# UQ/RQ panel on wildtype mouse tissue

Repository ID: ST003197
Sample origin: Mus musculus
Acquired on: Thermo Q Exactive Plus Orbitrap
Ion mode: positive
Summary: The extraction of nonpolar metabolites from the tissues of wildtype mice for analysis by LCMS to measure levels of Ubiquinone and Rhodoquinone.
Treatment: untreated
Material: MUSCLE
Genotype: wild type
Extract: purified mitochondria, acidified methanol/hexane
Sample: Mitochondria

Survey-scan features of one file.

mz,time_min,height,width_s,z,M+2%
867.694,6.68,3.3e4,5,-,-
868.685,6.68,2.1e4,10,-,-
890.829,6.68,1.5e4,15,-,-
839.716,6.69,4.2e4,9,1,-
882.689,6.69,3.4e4,7,-,-
792.592,6.69,2.6e4,69,-,-
952.684,6.69,1.5e4,2,-,-
855.683,6.70,3.5e4,6,1,35
951.666,6.70,2.8e4,3,-,-
930.737,6.70,2.7e4,6,-,-
840.710,6.70,2.3e4,6,-,-
689.537,6.70,1.5e4,8,-,-
808.756,6.71,1.9e4,5,1,-
813.705,6.71,1.8e4,5,-,-
601.466,6.71,1.7e4,18,-,-
863.790,6.71,1.3e4,6,1,-
686.426,6.72,4.5e4,57,-,-
920.706,6.72,3.8e4,12,-,-
660.499,6.72,1.9e4,6,-,-
605.420,6.72,1.7e4,8,-,-
829.659,6.72,1.4e4,4,-,-
710.662,6.72,1.3e4,37,-,-
974.762,6.73,2.7e4,7,1,-
642.506,6.73,2.6e4,20,-,-
910.691,6.73,1.9e4,9,-,-
649.441,6.73,1.8e4,19,-,-
705.509,6.73,1.7e4,44,-,-
674.507,6.73,1.3e4,38,-,-
691.505,6.73,1.2e4,7,-,-
832.641,6.74,1.3e4,7,-,-
841.693,6.74,1.2e4,6,-,-
867.682,6.75,3.3e4,11,-,-
917.704,6.75,2.7e4,22,-,-
868.697,6.75,2.1e4,27,-,-
870.720,6.75,2.1e4,4,-,-
973.751,6.75,2.0e4,12,-,-
871.728,6.75,1.9e4,7,-,-
967.662,6.75,1.4e4,7,-,-
884.673,6.75,1.4e4,5,-,-
776.577,6.76,1.8e4,41,-,-
749.541,6.76,1.3e4,26,-,-
656.522,6.77,1.7e4,38,-,-
957.769,6.77,1.5e4,7,-,-
774.590,6.77,1.4e4,11,-,-
953.841,6.78,1.7e4,13,1,-
689.523,6.78,1.7e4,20,-,-
957.781,6.78,1.5e4,5,-,-
617.469,6.78,1.5e4,37,-,-
662.610,6.78,1.2e4,18,-,-
924.792,6.79,3.4e4,3,-,-
764.551,6.79,1.2e4,4,-,-
814.644,6.80,1.5e4,3,-,-
955.777,6.81,2.9e4,11,-,-
710.514,6.81,2.7e4,58,-,-
652.633,6.81,2.3e4,41,-,-
913.717,6.81,1.6e4,4,-,-
930.755,6.81,1.6e4,6,-,-
836.584,6.82,1.3e4,34,-,-
747.534,6.82,1.2e4,11,-,-
647.463,6.83,1.4e4,18,-,-
706.507,6.83,1.2e4,16,-,-
788.608,6.84,2.1e4,24,-,-
949.752,6.84,1.4e4,6,-,-
926.820,6.85,4.0e4,11,1,-
777.583,6.85,1.5e4,21,-,-
886.700,6.85,1.5e4,4,-,-
717.553,6.85,1.3e4,20,-,-
991.725,6.85,1.2e4,6,-,-
947.737,6.86,4.5e4,14,-,-
687.408,6.86,1.4e4,6,-,-
633.457,6.86,1.3e4,8,-,-
683.433,6.86,1.3e4,9,-,-
650.440,6.86,1.2e4,19,-,-
669.431,6.87,2.6e4,12,-,-
990.733,6.87,2.1e4,14,1,-
617.466,6.87,1.5e4,4,-,-
837.589,6.87,1.2e4,38,-,-
621.444,6.88,4.3e4,278,-,-
677.481,6.88,2.0e4,44,-,-
673.537,6.88,1.8e4,16,-,-
733.545,6.88,1.5e4,70,-,-
743.436,6.88,1.3e4,16,-,-
964.713,6.89,4.5e4,13,1,39
948.733,6.89,3.3e4,18,-,-
693.471,6.89,1.8e4,13,-,-
648.466,6.89,1.5e4,18,-,-
832.632,6.89,1.4e4,8,-,-
939.698,6.90,3.6e4,11,1,-
635.463,6.90,3.2e4,78,-,-
602.525,6.90,2.6e4,6,-,-
732.558,6.90,2.3e4,71,-,-
726.464,6.90,1.6e4,8,-,-
615.481,6.90,1.6e4,121,-,-
790.589,6.90,1.6e4,15,-,-
979.689,6.90,1.3e4,6,-,-
930.852,6.90,1.3e4,10,-,-
854.587,6.90,1.3e4,28,-,-
804.606,6.90,1.2e4,15,-,-
899.742,6.91,2.9e4,10,-,-
645.503,6.91,2.2e4,38,-,-
904.845,6.91,1.9e4,14,-,-
791.556,6.91,1.5e4,23,-,-
975.768,6.91,1.2e4,14,-,-
730.561,6.92,2.1e4,15,-,-
633.451,6.92,1.4e4,17,-,-
935.714,6.93,1.9e4,9,-,-
811.569,6.93,1.4e4,33,-,-
679.483,6.94,3.3e4,97,-,-
629.502,6.94,2.0e4,105,-,-
758.741,6.94,1.7e4,8,1,-
632.477,6.94,1.3e4,28,-,-
853.175,6.95,3.7e4,7,1,-
874.265,6.95,2.4e4,9,1,76
703.416,6.95,2.4e4,20,-,-
649.439,6.95,2.3e4,12,1,52
727.463,6.95,2.3e4,67,-,-
605.414,6.95,2.2e4,14,-,-
707.490,6.95,2.0e4,4,-,-
817.474,6.95,1.9e4,4,-,-
835.579,6.95,1.9e4,19,-,-
917.690,6.95,1.9e4,4,-,-
883.253,6.95,1.8e4,7,1,70
775.579,6.95,1.8e4,52,-,-
856.171,6.95,1.7e4,7,1,-
793.576,6.95,1.6e4,4,-,-
933.690,6.95,1.6e4,7,-,-
757.467,6.95,1.4e4,39,-,-
887.704,6.95,1.4e4,7,-,-
967.684,6.95,1.3e4,10,-,-
730.423,6.96,3.1e4,28,-,-
872.707,6.96,2.9e4,10,-,-
883.683,6.96,1.8e4,12,-,-
604.611,6.96,1.7e4,54,-,-
719.544,6.96,1.3e4,36,-,-
669.420,6.97,2.5e4,4,1,-
751.528,6.97,1.9e4,17,-,-
738.543,6.97,1.7e4,18,-,-
657.523,6.97,1.2e4,7,-,-
773.437,6.98,3.7e4,16,-,-
855.171,6.98,2.8e4,8,-,-
878.827,6.98,1.8e4,9,-,-
767.536,6.98,1.7e4,9,-,-
910.686,6.98,1.7e4,4,-,-
915.700,6.98,1.3e4,9,-,-
639.411,6.98,1.2e4,11,-,-
912.695,7.00,3.6e4,11,1,-
885.685,7.01,3.0e4,7,1,-
640.606,7.02,3.1e4,12,-,-
659.508,7.02,1.8e4,21,-,-
726.449,7.03,1.7e4,6,-,-
965.717,7.03,1.4e4,4,-,-
948.743,7.04,1.2e4,6,-,-
686.544,7.05,2.5e4,60,1,-
624.617,7.05,1.4e4,10,-,-
619.438,7.05,1.4e4,10,-,-
878.814,7.05,1.2e4,4,-,-
884.683,7.06,1.8e4,15,-,-
774.449,7.06,1.6e4,15,-,-
791.545,7.06,1.6e4,15,-,-
892.689,7.06,1.3e4,4,-,-
818.471,7.06,1.2e4,52,-,-
867.685,7.07,2.9e4,16,-,-
669.425,7.07,2.7e4,60,-,-
726.456,7.07,2.3e4,63,-,-
817.451,7.07,2.2e4,26,-,-
883.661,7.07,1.9e4,8,-,-
762.559,7.07,1.8e4,44,-,-
656.525,7.07,1.4e4,23,-,-
936.713,7.07,1.4e4,2,-,-
747.536,7.07,1.4e4,14,-,-
858.674,7.07,1.2e4,7,1,-
817.667,7.07,1.2e4,5,-,-
610.611,7.08,4.5e4,9,-,-
605.419,7.08,1.8e4,10,-,-
735.526,7.08,1.3e4,25,-,-
887.686,7.08,1.2e4,9,-,-
788.897,7.11,1.7e4,42,-,-
910.696,7.12,2.3e4,6,-,-
648.474,7.12,1.5e4,3,-,-
814.642,7.12,1.4e4,33,-,-
879.781,7.13,2.8e4,8,-,-
611.635,7.13,2.1e4,6,-,-
731.487,7.14,1.8e4,13,-,-
804.822,7.14,1.7e4,4,-,-
935.713,7.15,2.7e4,11,-,-
883.682,7.15,2.6e4,4,-,-
767.526,7.15,1.7e4,14,-,-
649.440,7.15,1.7e4,9,-,-
782.759,7.15,1.6e4,6,-,-
931.776,7.15,1.5e4,8,-,-
656.520,7.15,1.4e4,6,-,-
744.588,7.15,1.3e4,3,1,-
674.509,7.15,1.2e4,14,-,-
832.641,7.15,1.2e4,9,-,-
776.788,7.16,3.2e4,11,1,-
689.525,7.16,1.6e4,10,-,-
690.523,7.17,1.8e4,171,-,-
881.779,7.17,1.3e4,5,-,-
925.699,7.17,1.2e4,4,-,-
781.748,7.18,2.8e4,8,-,-
